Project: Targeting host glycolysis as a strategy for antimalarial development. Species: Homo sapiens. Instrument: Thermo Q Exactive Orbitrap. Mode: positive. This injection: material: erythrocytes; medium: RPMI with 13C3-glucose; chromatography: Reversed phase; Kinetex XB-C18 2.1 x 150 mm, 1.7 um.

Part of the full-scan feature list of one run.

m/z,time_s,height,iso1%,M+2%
196.952,95,1.7e5,-,-
189.123,95,1.5e5,-,-
225.939,95,1.4e5,-,-
224.947,95,7.4e4,-,-
233.078,95,1.5e5,-,-
173.078,95,1.4e5,-,-
132.115,95,6.0e4,-,-
98.513,96,2.2e5,-,-
198.957,96,1.4e5,-,-
137.503,96,1.3e5,-,-
186.131,96,7.2e4,-,-
236.939,96,6.8e4,-,-
118.006,96,2.5e5,-,-
340.871,96,1.5e5,-,-
258.886,96,1.4e5,-,-
109.001,96,1.4e5,-,-
173.154,96,1.4e5,-,-
239.162,96,7.3e4,-,-
195.102,96,5.5e4,-,-
90.508,97,2.6e5,-,-
219.973,97,2.3e5,-,-
147.044,97,1.9e5,-,-
239.975,97,1.8e5,-,-
221.948,97,1.8e5,-,-
253.990,97,1.7e5,-,-
126.494,97,1.2e5,-,-
210.933,97,8.9e4,-,-
266.027,97,7.3e4,-,-
193.930,97,5.4e4,-,-
79.502,98,2.2e5,-,-
238.928,98,1.5e5,-,-
275.915,98,1.5e5,-,-
108.001,98,1.5e5,-,-
159.964,98,7.6e4,-,-
184.961,98,6.6e4,-,-
146.118,98,6.0e4,-,-
158.958,98,8.0e4,-,-
160.097,98,6.5e4,-,-
229.155,98,6.2e4,-,-
183.138,98,5.7e4,-,-
128.971,98,5.5e4,-,-
207.159,98,5.1e4,-,-
127.050,99,7.2e4,-,-
164.071,99,6.8e4,-,-
114.074,99,5.8e4,-,-
350.101,100,1.9e5,-,-
627.174,100,1.8e5,-,-
167.107,100,1.8e5,-,-
354.096,101,2.6e5,-,-
173.523,101,2.2e5,-,-
311.099,101,2.0e5,-,-
210.116,101,1.9e5,-,-
396.979,101,1.4e5,-,-
158.154,101,1.2e5,-,-
195.065,101,6.8e4,-,-
144.011,101,6.4e4,-,-
182.528,101,6.4e4,-,-
122.060,101,2.6e5,-,-
424.052,101,1.8e5,-,-
653.121,101,1.7e5,-,-
116.017,101,1.2e5,-,-
161.961,101,1.1e5,-,-
142.967,101,5.8e4,-,-
169.097,101,5.8e4,-,-
168.077,101,5.2e4,-,-
290.080,102,2.8e5,-,-
324.413,102,1.8e5,-,-
113.009,102,1.7e5,-,-
68.352,102,1.1e5,-,-
207.967,103,2.8e5,-,-
142.032,103,2.7e5,-,-
245.059,103,2.5e5,-,-
76.022,103,2.0e5,-,-
362.010,103,1.7e5,-,-
364.011,103,1.5e5,-,-
119.090,103,1.2e5,-,-
146.996,103,1.1e5,-,-
182.942,103,6.6e4,-,-
340.081,103,2.9e5,-,-
98.513,103,2.6e5,-,-
307.083,103,1.4e5,-,-
122.014,103,9.7e4,-,-
440.019,103,5.9e4,-,-
251.993,104,1.8e5,-,-
124.517,104,1.4e5,-,-
275.008,105,2.8e5,-,-
119.018,105,2.3e5,-,-
229.012,105,2.2e5,-,-
151.977,105,2.2e5,-,-
187.985,105,2.0e5,-,-
219.018,105,1.8e5,-,-
128.986,105,1.7e5,-,-
189.956,105,1.5e5,-,-
170.013,105,1.4e5,-,-
188.023,105,1.3e5,-,-
193.002,105,1.3e5,-,-
231.987,105,1.2e5,-,-
331.077,105,1.2e5,-,-
106.024,105,1.1e5,-,-
150.063,105,1.0e5,-,-
134.979,105,1.0e5,-,-
130.123,105,6.3e4,-,-
133.966,105,1.8e5,-,-
94.516,105,1.8e5,-,-
97.995,105,1.6e5,-,-
229.155,105,1.5e5,-,-
177.992,105,1.5e5,-,-
211.962,105,1.3e5,-,-
78.014,105,1.2e5,-,-
166.946,105,1.0e5,-,-
152.002,105,1.0e5,-,-
205.970,105,1.0e5,-,-
189.981,105,8.7e4,-,-
237.028,105,6.1e4,-,-
165.938,106,2.2e5,-,-
122.060,106,1.9e5,-,-
202.988,106,1.9e5,-,-
90.948,106,1.8e5,-,-
207.000,106,1.4e5,-,-
116.090,106,4.4e4,-,-
241.155,106,2.0e5,-,-
72.938,106,1.1e5,-,-
165.091,106,8.2e4,-,-
140.962,107,1.6e5,-,-
248.147,107,1.1e5,-,-
156.102,107,9.4e4,-,-
227.164,107,5.7e4,-,-
169.087,107,5.3e4,-,-
278.080,108,1.2e5,-,-
277.062,108,1.0e5,-,-
129.952,108,9.2e4,-,-
99.092,108,8.5e4,-,-
126.103,108,8.3e4,-,-
111.092,108,7.8e4,-,-
186.993,108,7.5e4,-,-
118.943,108,6.7e4,-,-
253.990,108,1.1e5,-,-
76.999,108,1.1e5,-,-
221.948,108,1.1e5,-,-
213.185,108,8.1e4,-,-
185.985,108,6.9e4,-,-
146.118,109,9.6e4,-,-
275.958,109,4.4e4,-,-
250.210,110,1.2e5,-,-
98.014,110,1.2e5,-,-
119.004,110,1.1e5,-,-
470.144,110,1.9e5,-,-
167.070,110,8.3e4,-,-
392.287,110,5.0e4,-,-
377.263,110,4.6e4,-,-
664.116,111,2.3e5,26,-
101.097,113,6.9e4,-,-
359.017,113,6.3e4,-,-
201.008,114,2.1e5,-,-
177.128,114,8.4e4,-,-
149.045,114,6.9e4,-,-
142.991,114,6.3e4,-,-
89.508,115,1.7e5,-,-
110.020,115,1.4e5,-,-
78.014,115,8.4e4,-,-
419.315,115,7.7e4,-,-
129.054,115,8.7e4,-,-
156.066,115,7.5e4,-,-
120.528,116,2.2e5,-,-
118.006,116,2.0e5,-,-
79.003,116,1.8e5,-,-
83.022,116,1.3e5,-,-
111.985,116,1.3e5,-,-
213.185,116,1.0e5,-,-
129.514,116,9.4e4,-,-
116.002,116,8.1e4,-,-
175.108,116,8.1e4,-,-
141.984,117,2.7e5,-,-
79.042,117,2.4e5,-,-
112.967,117,1.4e5,-,-
79.001,117,1.4e5,-,-
109.077,117,7.8e4,-,-
163.060,117,6.3e4,-,-
154.086,117,1.0e5,-,-
155.070,117,8.4e4,-,-
114.957,117,6.9e4,-,-
251.201,117,6.3e4,-,-
131.086,117,5.8e4,-,-
217.957,118,1.2e5,-,-
100.113,118,7.2e4,-,-
117.006,118,7.0e4,-,-
137.071,118,6.5e4,-,-
372.102,118,6.3e4,-,-
349.074,119,2.1e5,-,-
89.941,119,1.8e5,-,-
144.982,119,9.3e4,-,-
102.128,119,8.2e4,-,-
131.113,119,7.8e4,-,-
169.089,119,7.1e4,-,-
166.070,119,6.3e4,-,-
161.012,119,1.1e5,-,-
122.020,119,8.8e4,-,-
201.123,119,7.0e4,-,-
91.505,120,1.2e5,-,-
179.017,120,8.3e4,-,-
130.123,120,6.4e4,-,-
344.091,120,9.4e4,-,-
317.115,120,9.1e4,-,-
392.287,120,6.7e4,-,-
79.036,121,1.4e5,-,-
165.983,121,8.0e4,-,-
301.141,122,2.5e5,-,-
236.975,122,2.1e5,-,-
79.003,122,2.0e5,-,-
79.041,122,1.7e5,-,-
79.008,122,1.7e5,-,-
232.980,122,1.2e5,-,-
195.994,122,8.6e4,-,-
112.018,122,2.7e5,-,-
179.972,122,1.1e5,-,-
79.039,122,1.1e5,-,-
120.024,122,1.0e5,-,-
116.002,122,7.6e4,-,-
114.966,122,7.0e4,-,-
243.922,122,6.4e4,-,-
101.108,123,8.9e4,-,-
225.912,124,7.4e4,-,-
124.076,124,7.2e4,-,-
111.092,124,8.6e4,-,-
108.959,124,6.5e4,-,-
248.148,124,5.2e4,-,-
149.045,125,7.5e4,-,-
176.038,126,2.1e5,-,-
156.991,126,2.1e5,-,-
158.986,126,1.0e5,-,-
139.018,126,8.1e4,-,-
227.201,126,7.0e4,-,-
126.956,127,2.1e5,-,-
322.107,127,1.2e5,-,-
116.967,128,2.0e5,-,-
303.058,128,8.6e4,-,-
143.070,128,6.8e4,-,-
129.055,128,6.4e4,-,-
161.961,128,6.0e4,-,-
159.965,129,1.9e5,-,-
133.975,129,1.5e5,-,-
175.977,129,6.9e4,-,-
110.105,129,6.2e4,-,-
217.003,130,1.6e5,-,-
234.019,131,1.0e5,-,-
142.991,131,8.3e4,-,-
219.054,131,7.7e4,-,-
225.912,131,7.2e4,-,-
163.060,131,7.2e4,-,-
243.922,131,7.2e4,-,-
185.117,131,6.8e4,-,-
116.090,131,6.5e4,-,-
251.201,131,6.3e4,-,-
79.520,131,6.1e4,-,-
85.041,131,5.8e4,-,-
165.983,133,8.0e4,-,-
181.086,133,6.1e4,-,-
189.128,133,5.7e4,-,-
163.965,133,1.9e5,-,-
111.969,133,1.6e5,-,-
204.967,133,1.4e5,-,-
146.982,133,9.5e4,-,-
275.889,133,9.3e4,-,-
112.956,133,9.1e4,-,-
314.085,133,7.9e4,-,-
158.003,133,7.3e4,-,-
171.102,133,7.2e4,-,-
98.962,134,1.7e5,-,-
117.935,134,1.6e5,-,-
236.939,134,1.6e5,-,-
118.968,134,1.5e5,-,-
155.974,134,1.1e5,-,-
246.977,134,1.1e5,-,-
257.248,134,1.0e5,-,-
233.113,134,1.0e5,-,-
129.952,134,8.6e4,-,-
139.087,134,8.1e4,-,-
174.977,134,7.9e4,-,-
181.988,134,7.2e4,-,-
256.082,134,6.9e4,-,-
158.039,134,6.9e4,-,-
175.108,134,6.4e4,-,-
169.159,134,5.7e4,-,-
258.887,135,1.9e5,-,-
161.060,135,7.0e4,-,-
275.095,135,6.9e4,-,-
238.071,135,6.0e4,-,-
355.070,135,4.9e4,-,-
303.884,135,1.5e5,-,-
125.964,135,8.6e4,-,-
150.014,135,7.4e4,-,-
100.012,135,6.7e4,-,-
190.988,135,6.5e4,-,-
109.077,135,6.4e4,-,-
274.972,136,7.5e4,-,-
157.170,136,7.1e4,-,-
171.113,136,6.8e4,-,-
145.955,137,1.7e5,-,-
213.923,137,8.4e4,-,-
131.086,137,6.9e4,-,-
117.070,137,6.3e4,-,-
167.082,137,5.3e4,-,-
72.938,138,1.1e5,-,-
87.526,138,1.0e5,-,-
79.520,138,7.1e4,-,-
191.082,138,5.3e4,-,-
117.006,140,6.7e4,-,-
131.113,140,6.0e4,-,-
100.073,140,5.5e4,-,-
86.033,141,5.5e4,-,-
168.066,141,4.8e4,-,-
223.988,142,7.5e4,-,-
147.076,142,6.3e4,-,-
175.977,142,5.4e4,-,-
174.977,142,5.1e4,-,-
81.016,143,1.7e5,-,-
88.005,143,9.0e4,-,-
195.138,143,6.6e4,-,-
70.515,143,6.0e4,-,-
243.922,143,5.7e4,-,-
153.956,144,2.9e5,-,-
117.960,144,2.1e5,-,-
140.996,144,1.8e5,-,-
613.159,144,1.2e5,-,-
118.943,144,1.1e5,-,-
114.957,144,9.0e4,-,-
193.987,144,8.5e4,-,-
145.930,144,7.8e4,-,-
116.079,144,5.7e4,-,-
109.077,144,5.6e4,-,-
187.960,144,9.8e4,-,-
129.055,144,6.6e4,-,-
191.082,144,6.0e4,-,-
110.105,144,5.3e4,-,-
96.962,144,5.2e4,-,-
139.018,146,7.3e4,-,-
114.967,146,6.4e4,-,-
146.118,146,6.1e4,-,-
181.988,146,5.9e4,-,-
171.101,147,6.0e4,-,-
79.038,148,6.8e4,-,-
115.059,148,5.1e4,-,-
101.509,148,1.0e5,-,-
308.081,149,1.9e5,-,-
189.128,149,5.1e4,-,-
103.000,150,5.8e4,-,-
195.138,150,5.4e4,-,-
108.959,150,7.0e4,-,-
181.159,150,5.9e4,-,-
201.976,150,5.1e4,-,-
157.061,150,4.7e4,-,-
181.086,152,7.4e4,-,-
251.201,152,7.3e4,-,-
275.915,152,6.4e4,-,-
115.039,152,5.9e4,-,-
184.961,152,1.3e5,-,-
91.028,152,1.3e5,-,-
158.972,153,7.5e4,-,-
120.981,153,7.4e4,-,-
131.123,153,6.1e4,-,-
119.090,153,5.1e4,-,-
175.108,154,5.5e4,-,-
187.917,154,1.5e5,-,-
205.928,154,5.9e4,-,-
79.000,155,5.3e4,-,-
82.538,156,6.3e4,-,-
114.967,156,4.8e4,-,-
131.123,156,7.4e4,-,-
228.944,156,6.0e4,-,-
181.988,156,5.8e4,-,-
85.041,156,5.7e4,-,-
148.097,156,5.4e4,-,-
193.144,156,5.3e4,-,-
185.901,158,8.3e4,-,-
157.170,159,1.0e5,-,-
234.957,159,8.9e4,-,-
125.964,159,7.5e4,-,-
131.113,159,6.7e4,-,-
116.002,159,5.9e4,-,-
191.082,159,5.1e4,-,-
243.922,159,4.9e4,-,-
215.912,160,2.8e5,-,-
79.012,160,6.7e4,-,-
203.912,160,7.4e4,-,-
171.101,160,7.3e4,-,-
111.092,160,6.3e4,-,-
131.049,161,8.3e4,-,-
79.520,161,7.8e4,-,-
79.055,161,6.9e4,-,-
103.055,161,6.4e4,-,-
290.899,161,6.2e4,-,-
232.980,161,5.7e4,-,-
161.060,163,6.2e4,-,-
156.066,163,5.2e4,-,-
252.944,163,7.6e4,-,-
105.037,163,7.4e4,-,-
205.927,163,6.6e4,-,-
118.065,163,5.7e4,-,-
293.855,163,5.7e4,-,-
158.087,163,5.1e4,-,-
